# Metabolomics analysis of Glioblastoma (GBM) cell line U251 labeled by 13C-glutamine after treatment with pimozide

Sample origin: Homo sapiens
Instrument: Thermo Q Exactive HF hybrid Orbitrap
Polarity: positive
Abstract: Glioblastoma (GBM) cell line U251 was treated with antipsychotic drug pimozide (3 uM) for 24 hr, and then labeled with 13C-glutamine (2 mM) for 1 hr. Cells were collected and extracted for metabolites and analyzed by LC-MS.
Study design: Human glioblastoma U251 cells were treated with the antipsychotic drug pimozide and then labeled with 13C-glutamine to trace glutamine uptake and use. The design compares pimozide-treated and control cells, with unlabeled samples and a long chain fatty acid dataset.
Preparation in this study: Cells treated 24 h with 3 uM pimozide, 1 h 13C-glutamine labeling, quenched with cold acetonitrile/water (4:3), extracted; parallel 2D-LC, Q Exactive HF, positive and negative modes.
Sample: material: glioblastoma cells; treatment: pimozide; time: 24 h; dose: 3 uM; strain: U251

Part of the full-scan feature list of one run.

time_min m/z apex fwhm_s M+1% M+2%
4.73 594.334 2.3e5 1 - -
4.73 109.101 2.2e5 14 - -
4.73 125.060 2.2e5 6 - -
4.73 155.106 2.1e5 14 - -
4.73 773.372 2.0e5 2 40 -
4.73 444.243 1.9e5 1 34 -
4.73 364.196 1.8e5 12 - -
4.73 250.128 1.8e5 1 - -
4.73 636.342 1.4e6 1 29 8
4.73 123.080 1.0e6 42 - -
4.73 592.313 9.6e5 1 31 -
4.73 97.065 8.9e5 8 7 -
4.73 648.342 8.5e5 1 29 -
4.73 204.105 7.2e5 10 11 -
4.73 99.044 5.2e5 4 - -
4.73 115.075 4.9e5 5 - -
4.73 111.080 4.5e5 14 - -
4.73 768.419 4.4e5 1 31 -
4.73 132.065 4.2e5 3 - -
4.73 650.356 4.1e5 1 24 23
4.73 414.233 3.9e5 12 25 -
4.73 206.048 3.3e5 1 - -
4.73 95.085 3.3e5 8 - -
4.73 141.091 3.2e5 13 - -
4.73 724.394 3.0e5 1 - -
4.73 139.075 2.9e5 13 - -
4.73 131.070 2.8e5 3 - -
4.73 780.418 2.7e5 1 35 -
4.73 518.281 2.7e5 1 33 -
4.73 597.269 2.4e5 1 - -
4.73 153.091 2.4e5 14 - -
4.73 171.101 2.3e5 14 - -
4.73 400.279 2.2e5 1 - -
4.73 121.101 2.0e5 13 - -
4.73 157.086 2.0e5 12 - -
4.73 428.248 1.9e5 13 33 -
4.73 662.358 1.8e5 1 - -
4.74 710.377 7.6e5 1 - -
4.74 722.377 4.0e5 1 39 -
4.74 183.101 3.8e5 15 - -
4.74 715.331 2.6e5 1 26 -
4.74 711.390 2.0e5 1 - -
4.74 405.179 2.6e5 1 - -
4.74 784.413 2.4e5 1 - -
4.74 572.333 2.0e5 1 32 -
4.74 208.046 5.3e5 2 - -
4.74 340.196 3.8e5 15 - -
4.74 550.353 1.8e5 1 - -
4.75 352.196 4.4e5 15 - -
4.75 398.237 2.5e5 14 - -
4.75 292.175 2.3e5 14 - -
4.75 524.338 1.8e5 1 - -
4.75 703.571 1.3e6 1 41 12
4.75 205.064 9.4e5 3 9 -
4.75 701.556 5.7e5 1 46 -
4.76 675.540 3.8e5 2 45 13
4.76 176.074 2.0e5 3 - -
4.77 331.204 8.0e5 2 25 -
4.77 136.062 6.5e5 2 7 -
4.77 282.279 2.2e5 14 - -
4.77 434.338 2.0e5 1 - -
4.77 61.040 7.1e5 3 - -
4.78 173.985 2.0e5 14 - -
4.79 442.279 4.7e5 2 - -
4.79 98.984 3.2e5 1 - -
4.79 211.109 2.6e5 1 - -
4.79 414.284 2.2e5 2 - -
4.79 477.231 2.0e5 14 - -
4.79 241.154 1.8e5 4 - -
4.79 246.169 3.9e5 6 - -
4.79 149.023 3.1e5 2 - -
4.79 508.375 2.4e5 2 - -
4.79 194.048 3.0e5 1 - -
4.79 121.039 2.0e5 3 - -
4.80 98.024 4.1e5 1 - -
4.81 483.191 1.5e6 2 23 -
4.81 90.055 9.3e5 2 - -
4.81 278.171 5.9e5 2 - -
4.81 480.344 4.2e5 1 - -
4.81 124.075 3.3e5 3 - -
4.81 213.068 2.0e5 2 - -
4.81 315.063 1.9e5 2 - -
4.81 336.201 4.0e5 42 - -
4.82 139.050 3.2e5 5 - -
4.82 69.045 4.6e5 27 - -
4.82 419.190 3.3e5 3 - -
4.82 344.226 2.6e5 29 - -
4.82 307.584 1.9e5 5 - -
4.82 174.112 4.2e5 3 - -
4.82 172.133 3.6e5 59 - -
4.82 388.253 2.7e5 67 - -
4.82 84.044 2.3e5 60 - -
4.82 186.034 2.3e5 41 - -
4.82 318.190 2.1e5 61 - -
4.82 392.227 2.0e5 25 - -
4.83 550.386 5.5e5 2 28 -
4.83 264.082 2.2e5 4 - -
4.83 414.232 1.9e5 6 - -
4.83 410.238 1.8e5 23 - -
4.83 304.165 2.8e5 1 - -
4.83 250.093 7.8e5 2 10 -
4.83 248.149 2.2e5 9 - -
4.84 546.353 2.4e5 2 - -
4.84 544.338 3.5e5 3 28 -
4.85 121.039 2.6e5 6 - -
4.85 510.391 4.0e5 2 28 -
4.86 176.074 5.5e5 5 - -
4.86 508.375 3.4e5 2 29 -
4.86 510.354 2.0e5 2 30 -
4.86 282.279 3.8e5 4 - -
4.86 520.338 2.0e5 3 27 -
4.86 300.289 1.0e6 2 21 -
4.86 125.071 4.7e5 31 - -
4.87 518.322 3.4e5 2 29 -
4.87 282.119 4.8e5 3 - -
4.87 530.287 2.4e5 2 - -
4.88 494.324 8.4e5 2 27 -
4.88 482.359 7.2e5 2 27 5
4.88 302.305 2.1e5 2 - -
4.89 254.102 5.0e5 2 13 -
4.90 276.084 1.9e5 2 - -
4.91 468.309 4.6e5 2 27 -
4.92 158.081 3.9e5 2 - -
4.93 169.058 6.3e5 2 6 -
4.93 147.076 5.7e5 2 - -
4.93 234.160 4.1e5 7 - -
4.93 511.302 3.7e5 3 36 13
4.93 232.154 1.3e6 8 13 -
4.93 129.066 4.3e5 2 - -
4.94 442.279 2.5e5 2 26 -
4.94 232.080 2.8e5 2 - -
4.94 210.098 1.9e5 2 - -
4.95 246.126 2.4e5 8 - -
4.97 200.091 8.5e5 2 10 -
4.98 240.084 6.5e5 3 11 -
4.98 206.102 2.1e5 3 - -
4.98 218.102 2.1e5 3 - -
5.01 152.107 2.5e5 6 - -
5.01 438.297 2.3e5 2 - -
5.02 219.142 2.6e5 12 - -
5.04 188.128 1.8e5 59 - -
5.05 130.050 4.0e5 4 - -
5.05 482.324 5.5e5 2 28 -
5.05 502.292 2.5e5 3 28 -
5.06 480.308 4.8e5 2 25 -
5.08 377.144 2.0e5 3 20 -
5.09 240.102 2.7e5 4 - -
5.13 102.128 1.4e6 15 7 -
5.13 162.076 4.1e5 3 - -
5.14 162.058 1.4e6 4 - -
5.14 152.093 4.7e5 24 - -
5.14 312.130 3.0e5 2 - -
5.14 292.175 2.7e5 23 17 -
5.14 334.185 1.9e5 26 21 -
5.14 118.122 2.6e5 12 - -
5.14 306.190 1.8e5 73 - -
5.15 132.077 7.3e5 57 - -
5.15 107.967 2.0e5 4 - -
5.15 354.133 1.5e6 8 11 5
5.15 354.212 2.3e5 26 - -
5.15 366.211 1.9e5 25 29 -
5.15 166.072 2.5e5 2 - -
5.17 185.165 8.9e5 20 - -
5.17 133.061 7.6e5 2 5 -
5.17 155.042 9.6e5 2 - -
5.17 115.050 2.8e5 2 - -
5.18 96.044 4.9e5 3 - -
5.19 126.066 4.5e5 3 - -
5.20 267.097 2.1e5 4 - -
5.21 138.091 6.1e5 107 - -
5.22 269.136 2.5e5 24 - -
5.25 173.985 3.7e5 55 - -
5.25 197.000 4.5e5 53 - -
5.27 122.096 1.0e6 66 9 -
5.28 155.974 1.2e6 70 - -
5.28 192.069 4.8e5 4 - -
5.28 137.065 1.9e5 4 - -
5.28 174.058 4.1e5 4 - -
5.28 206.129 9.8e5 15 - -
5.31 241.203 1.3e6 3 32 -
5.31 258.169 4.9e5 3 14 -
5.32 350.120 1.8e5 8 - -
5.34 524.298 1.4e6 3 29 -
5.34 526.314 5.6e5 3 - -
5.35 137.046 3.0e5 3 - -
5.36 208.154 2.3e5 3 - -
5.38 302.195 4.5e5 3 14 -
5.38 623.317 2.0e5 4 34 -
5.38 189.073 4.1e5 3 - -
5.38 498.283 3.9e5 3 23 -
5.39 601.333 2.4e5 3 37 -
5.40 186.076 4.9e5 3 - -
5.40 168.065 2.8e5 3 - -
5.40 621.301 2.2e5 4 - -
5.41 496.267 3.1e5 3 30 -
5.41 583.322 2.0e5 4 37 -
5.41 599.318 2.9e5 3 36 -
5.41 146.117 2.0e5 33 - -
5.42 124.087 8.9e5 21 - -
5.42 581.308 2.5e5 3 33 -
